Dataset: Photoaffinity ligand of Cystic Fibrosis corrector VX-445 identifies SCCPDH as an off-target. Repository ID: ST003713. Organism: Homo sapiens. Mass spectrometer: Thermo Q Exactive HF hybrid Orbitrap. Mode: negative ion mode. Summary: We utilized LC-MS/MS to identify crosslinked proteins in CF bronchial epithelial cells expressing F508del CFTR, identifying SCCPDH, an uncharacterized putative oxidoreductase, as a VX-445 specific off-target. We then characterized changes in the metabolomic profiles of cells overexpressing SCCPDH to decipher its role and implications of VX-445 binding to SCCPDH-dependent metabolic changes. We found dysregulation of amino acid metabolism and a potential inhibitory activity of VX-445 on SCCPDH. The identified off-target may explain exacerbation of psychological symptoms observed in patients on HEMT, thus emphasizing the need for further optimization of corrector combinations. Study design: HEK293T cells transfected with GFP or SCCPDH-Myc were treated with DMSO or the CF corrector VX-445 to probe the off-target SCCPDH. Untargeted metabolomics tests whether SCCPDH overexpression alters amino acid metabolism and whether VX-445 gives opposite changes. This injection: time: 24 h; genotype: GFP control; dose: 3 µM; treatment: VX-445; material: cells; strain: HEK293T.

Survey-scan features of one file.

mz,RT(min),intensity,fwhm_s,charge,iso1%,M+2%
72.574,8.32,2.8e4,3,-,-,-
303.055,8.32,2.7e4,5,-,-,-
249.019,8.32,2.7e4,5,-,-,-
286.996,8.32,2.6e4,6,-,-,-
125.024,8.32,6.5e4,4,-,-,-
185.006,8.32,4.6e4,9,-,-,-
273.979,8.32,4.4e4,5,-,-,-
117.928,8.32,4.4e4,4,-,-,-
697.105,8.32,3.9e4,3,-,-,-
381.019,8.32,3.9e4,4,-,-,-
528.124,8.32,3.6e4,3,-,-,-
355.020,8.32,2.7e4,8,-,-,-
244.985,8.32,2.5e4,2,-,-,-
196.894,8.32,2.5e4,5,-,-,-
418.183,8.33,1.3e5,4,-,-,-
168.990,8.33,7.4e4,5,-,-,-
675.123,8.33,6.3e4,4,1,41,-
291.049,8.33,4.4e4,4,-,-,-
185.056,8.33,4.3e4,5,-,-,-
331.022,8.33,2.8e4,12,-,-,-
347.053,8.33,2.2e5,5,-,-,-
86.516,8.33,8.1e4,5,-,-,-
175.072,8.33,7.8e4,4,-,-,-
652.212,8.33,7.0e4,4,1,25,-
181.060,8.33,6.3e4,5,-,-,-
110.984,8.33,4.7e4,4,-,-,-
482.031,8.33,4.2e4,6,-,-,-
399.010,8.33,3.3e4,13,-,-,-
111.008,8.33,2.8e4,5,-,-,-
96.960,8.33,8.3e4,4,-,-,-
395.068,8.33,6.4e4,4,-,-,-
141.018,8.33,4.2e4,5,-,-,-
211.001,8.33,3.2e4,5,-,-,-
655.135,8.33,3.0e4,3,-,-,-
1022.186,8.33,2.8e4,3,-,-,-
401.005,8.33,2.6e4,6,-,-,-
162.048,8.33,2.5e4,6,-,-,-
276.991,8.33,2.2e4,8,-,-,-
302.052,8.34,1.6e5,7,-,-,-
715.102,8.34,1.6e5,4,1,26,-
153.000,8.34,8.5e4,4,-,-,-
90.010,8.34,6.4e4,126,-,-,-
267.010,8.34,5.2e4,12,-,-,-
86.516,8.34,4.6e4,4,-,-,-
261.003,8.34,4.4e4,5,-,-,-
740.137,8.34,3.7e4,4,-,-,-
419.186,8.34,3.5e4,3,-,-,-
311.000,8.34,3.4e4,4,-,-,-
351.008,8.34,3.3e4,6,-,-,-
463.022,8.34,2.5e4,10,-,-,-
384.994,8.34,2.4e4,8,-,-,-
235.003,8.34,5.8e4,13,-,-,-
285.000,8.34,5.3e4,11,-,-,-
252.994,8.34,3.9e4,15,-,-,-
201.001,8.34,3.2e4,8,-,-,-
536.096,8.34,2.7e4,4,-,-,-
362.875,8.34,2.3e4,10,-,-,-
101.024,8.34,2.2e4,8,-,-,-
302.991,8.34,2.2e4,7,-,-,-
308.099,8.35,8.4e4,4,-,-,-
193.035,8.35,4.8e4,4,-,-,-
449.105,8.35,2.8e4,3,-,-,-
486.984,8.35,2.8e4,3,-,-,-
616.152,8.35,2.7e4,3,-,-,-
240.051,8.35,2.6e4,6,-,-,-
444.033,8.35,1.9e5,4,1,10,-
275.089,8.35,1.2e5,4,1,14,-
229.083,8.35,7.6e4,4,-,-,-
195.050,8.35,6.9e4,7,-,-,-
114.055,8.35,6.4e4,5,-,-,-
550.131,8.35,4.8e4,3,1,24,-
688.173,8.35,3.6e4,4,-,-,-
476.014,8.35,3.5e4,3,-,-,-
319.984,8.35,3.0e4,6,-,-,-
192.989,8.35,2.7e4,3,-,-,-
888.634,8.35,2.3e4,1,2,62,-
138.984,8.36,2.0e5,2,-,-,-
518.069,8.36,1.3e5,4,-,-,-
120.993,8.36,3.3e4,6,-,-,-
1040.184,8.36,3.1e4,3,-,-,-
783.090,8.36,2.2e4,4,-,-,-
445.981,8.36,1.9e5,5,1,11,-
293.081,8.36,1.6e5,4,1,14,-
216.099,8.36,2.8e4,2,-,-,-
201.135,8.36,4.0e4,4,-,-,-
232.932,8.36,3.5e4,8,-,-,-
466.014,8.36,2.7e4,6,-,-,-
152.996,8.36,2.6e4,13,-,-,-
417.000,8.36,2.2e4,14,-,-,-
233.078,8.37,6.9e4,4,-,-,-
576.075,8.37,6.4e4,3,-,-,-
409.067,8.37,5.7e4,3,-,-,-
640.145,8.37,3.8e4,2,-,-,-
146.938,8.37,3.5e4,17,-,-,-
93.009,8.37,3.1e4,350,-,-,-
431.016,8.37,2.3e4,16,-,-,-
495.042,8.39,3.3e4,4,-,-,-
553.048,8.39,2.4e4,3,-,-,-
387.114,8.40,3.1e4,9,-,-,-
630.113,8.40,3.0e4,5,-,-,-
